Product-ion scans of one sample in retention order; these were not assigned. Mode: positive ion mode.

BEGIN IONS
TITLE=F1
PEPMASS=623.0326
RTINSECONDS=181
393.9617 17
413.9696 12
415.9654 10
455.9825 17
475.9902 18
477.9830 32
540.0035 84
541.0079 10
558.0137 25
623.0320 100
END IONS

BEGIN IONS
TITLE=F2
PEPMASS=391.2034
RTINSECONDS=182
86.0667 6
104.0790 14
124.9742 5
127.0069 22
184.0527 100
185.0775 64
186.0843 24
360.2007 4
369.2054 6
389.1810 4
END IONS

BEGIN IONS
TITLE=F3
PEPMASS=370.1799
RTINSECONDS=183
95.0308 5
125.9990 11
127.0064 35
141.0232 6
154.1112 4
184.0698 11
185.0775 100
186.0849 50
325.2164 7
325.7163 5
END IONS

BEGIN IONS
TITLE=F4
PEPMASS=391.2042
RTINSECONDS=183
86.0660 5
104.0788 28
124.9735 7
125.9984 6
127.0063 21
184.0528 100
185.0777 69
186.0838 24
369.2078 9
END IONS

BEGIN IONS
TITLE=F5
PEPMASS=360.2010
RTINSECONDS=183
95.0310 34
127.0069 42
154.1106 31
157.0529 26
185.0775 58
186.0834 30
287.1731 27
316.2086 100
316.7118 35
341.1750 67
END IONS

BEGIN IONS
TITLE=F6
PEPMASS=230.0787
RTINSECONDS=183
69.0245 4
99.9946 11
105.0407 5
118.0382 5
124.9920 8
127.0067 100
129.0020 6
133.0759 5
170.0522 5
186.0858 11
END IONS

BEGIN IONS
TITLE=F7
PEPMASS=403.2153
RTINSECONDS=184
127.0076 17
145.0517 58
184.0519 22
185.0778 34
186.0835 15
359.1863 100
360.1921 28
385.2028 13
401.1978 19
403.2142 51
END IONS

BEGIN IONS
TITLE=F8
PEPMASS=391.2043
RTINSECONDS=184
86.0660 7
104.0786 19
124.9735 8
125.9983 6
127.0064 22
184.0528 100
185.0776 73
186.0842 24
187.0783 4
END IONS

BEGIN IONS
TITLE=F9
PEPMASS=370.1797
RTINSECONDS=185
125.9984 10
127.0064 51
145.0191 5
184.0694 16
185.0775 100
186.0850 77
187.0865 8
230.0786 8
278.1712 6
308.2037 7
END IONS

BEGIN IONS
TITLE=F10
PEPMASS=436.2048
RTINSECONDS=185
115.9896 20
130.0243 42
143.0645 25
143.9874 19
159.0614 23
161.0767 37
161.9996 100
187.0949 25
272.1172 39
290.1292 22
END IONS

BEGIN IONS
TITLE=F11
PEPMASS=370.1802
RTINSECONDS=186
125.9984 10
127.0064 46
145.0180 6
184.0696 14
185.0774 100
186.0846 60
187.0880 9
230.0777 8
END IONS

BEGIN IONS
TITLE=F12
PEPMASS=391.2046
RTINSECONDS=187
86.0660 6
104.0788 28
124.9735 7
125.9985 5
127.0067 23
184.0527 100
185.0775 70
186.0848 23
369.2074 7
END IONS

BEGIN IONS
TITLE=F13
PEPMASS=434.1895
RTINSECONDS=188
75.9897 7
127.0860 16
159.0612 100
160.0641 11
161.9993 25
179.0277 22
202.1067 16
233.0420 8
287.1290 23
359.1533 8
END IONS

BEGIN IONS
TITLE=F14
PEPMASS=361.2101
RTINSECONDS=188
95.0307 9
125.9990 13
127.0060 10
185.0776 100
186.0835 24
261.1816 19
317.2164 25
317.7182 9
320.2575 15
359.1869 8
END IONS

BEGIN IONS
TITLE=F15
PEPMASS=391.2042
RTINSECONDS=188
86.0660 7
104.0788 28
124.9739 9
127.0067 26
184.0528 100
185.0777 45
186.0843 20
369.2076 7
END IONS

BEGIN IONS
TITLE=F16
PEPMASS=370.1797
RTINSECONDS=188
127.0068 87
141.0236 15
145.0183 12
184.0675 19
185.0776 98
186.0853 100
285.1444 15
294.6861 19
324.2248 16
341.1746 13
END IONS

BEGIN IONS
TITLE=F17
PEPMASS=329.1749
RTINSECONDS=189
95.0563 6
123.0544 10
145.0520 43
157.0534 8
171.0339 6
267.1350 6
285.1465 100
286.1494 15
329.1747 19
END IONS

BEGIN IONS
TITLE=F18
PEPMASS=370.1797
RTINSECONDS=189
95.0308 20
127.0065 89
141.0233 39
184.0543 24
185.0779 88
186.0851 100
285.1463 29
294.6877 36
324.2253 33
341.1760 28
END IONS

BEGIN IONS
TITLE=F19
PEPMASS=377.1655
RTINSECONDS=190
84.0138 9
109.0735 6
122.0007 20
125.9978 6
127.0860 17
142.0073 7
159.0612 100
160.0643 10
185.0778 31
188.0169 9
END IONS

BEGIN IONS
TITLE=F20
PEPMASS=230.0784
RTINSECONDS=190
99.9940 10
124.9902 8
125.9978 10
127.0066 100
128.0098 8
129.0028 7
168.0424 10
169.0529 5
170.0524 12
186.0874 6
END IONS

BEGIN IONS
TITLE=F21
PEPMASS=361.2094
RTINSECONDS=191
95.0310 10
125.9987 13
127.0065 10
185.0775 100
186.0825 17
261.1809 20
264.2295 8
317.2173 47
317.7188 14
320.2582 20
END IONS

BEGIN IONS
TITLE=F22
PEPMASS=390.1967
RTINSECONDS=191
86.0655 9
104.0789 38
124.9732 9
127.0066 30
141.0231 9
184.0526 100
185.0775 47
186.0855 19
198.1029 8
348.2085 8
END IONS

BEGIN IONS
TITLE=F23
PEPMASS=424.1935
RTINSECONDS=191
127.0063 17
130.0240 13
151.0874 10
177.0117 13
185.0777 21
186.0848 42
230.0775 27
234.1180 79
293.1973 18
294.1429 100
END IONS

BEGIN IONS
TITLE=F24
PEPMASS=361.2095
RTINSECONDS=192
95.0309 12
125.9986 15
127.0059 12
180.1280 8
185.0773 100
186.0825 16
261.1813 23
317.2177 31
317.7199 12
320.2587 20
END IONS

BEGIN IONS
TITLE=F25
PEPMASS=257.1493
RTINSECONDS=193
145.0521 34
157.0531 17
169.0537 7
213.1202 100
214.1238 12
257.1494 5
END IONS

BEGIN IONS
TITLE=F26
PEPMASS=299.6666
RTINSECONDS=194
127.0061 12
185.0775 7
186.0848 10
195.0716 9
196.0784 7
297.1468 100
298.1506 30
END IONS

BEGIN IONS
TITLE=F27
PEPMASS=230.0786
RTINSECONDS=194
99.9914 13
127.0072 100
128.0154 5
152.9866 7
157.0537 6
158.0607 5
169.0544 10
170.0549 8
186.0844 10
213.1198 14
END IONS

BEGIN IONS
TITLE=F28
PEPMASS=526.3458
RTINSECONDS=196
95.0312 15
113.0434 19
405.2674 13
421.2623 9
423.2786 100
424.2818 31
480.3385 7
482.3542 86
483.3567 27
484.3592 4
END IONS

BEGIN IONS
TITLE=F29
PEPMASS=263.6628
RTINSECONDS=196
95.0310 22
97.0105 12
121.0131 31
139.0255 76
139.0868 9
151.0878 9
154.1105 10
163.0646 7
198.1041 100
199.1081 9
END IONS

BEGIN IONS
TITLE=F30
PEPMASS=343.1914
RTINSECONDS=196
95.0301 4
127.0059 5
145.0527 15
171.0697 100
172.0734 10
185.0776 9
285.1462 6
343.1913 13
END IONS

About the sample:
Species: Leucopaxillus albissimus
Mass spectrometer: impact HD
Sample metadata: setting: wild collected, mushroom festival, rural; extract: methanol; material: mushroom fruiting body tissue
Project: Mount Pisgah Mushrooms 2019 Samples
